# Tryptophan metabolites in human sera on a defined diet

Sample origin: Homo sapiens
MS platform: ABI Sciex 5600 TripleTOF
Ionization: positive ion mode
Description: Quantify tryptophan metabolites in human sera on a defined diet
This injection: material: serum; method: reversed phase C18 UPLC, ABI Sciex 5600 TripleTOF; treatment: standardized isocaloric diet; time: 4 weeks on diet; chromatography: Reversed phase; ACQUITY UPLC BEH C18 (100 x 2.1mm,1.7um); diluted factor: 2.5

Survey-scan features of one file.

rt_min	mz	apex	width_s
10.16	115.101	5.5e1	23
10.20	91.511	6.8e1	16
10.24	477.360	2.4e2	18
10.24	188.147	2.0e2	14
10.24	352.284	1.8e2	21
10.24	251.153	1.7e2	32
10.24	334.273	1.5e2	23
10.24	212.186	1.4e2	44
10.24	123.066	1.2e2	30
10.24	53.847	1.1e2	41
10.24	395.377	9.7e1	18
10.24	116.983	8.8e1	62
10.24	125.976	8.3e1	32
10.27	341.283	2.8e2	9
10.27	186.974	2.8e2	16
10.27	350.271	2.7e2	11
10.27	341.131	2.7e2	23
10.27	129.079	2.4e2	9
10.27	307.188	2.2e2	25
10.27	293.167	2.1e2	16
10.27	183.123	2.1e2	14
10.27	161.028	1.9e2	18
10.27	243.183	1.8e2	9
10.27	97.961	1.8e2	16
10.27	91.061	1.7e2	41
10.27	315.213	1.7e2	21
10.27	179.125	1.7e2	23
10.27	281.170	1.6e2	18
10.27	169.140	1.6e2	14
10.27	310.268	1.6e2	9
10.27	256.190	1.6e2	14
10.27	188.073	1.4e2	18
10.27	327.115	1.3e2	28
10.27	353.361	1.0e2	16
10.27	345.229	1.0e2	18
10.27	167.934	9.9e1	23
10.27	158.133	9.6e1	23
10.27	93.077	9.3e1	28
10.27	158.170	7.0e1	18
10.31	315.169	5.4e2	14
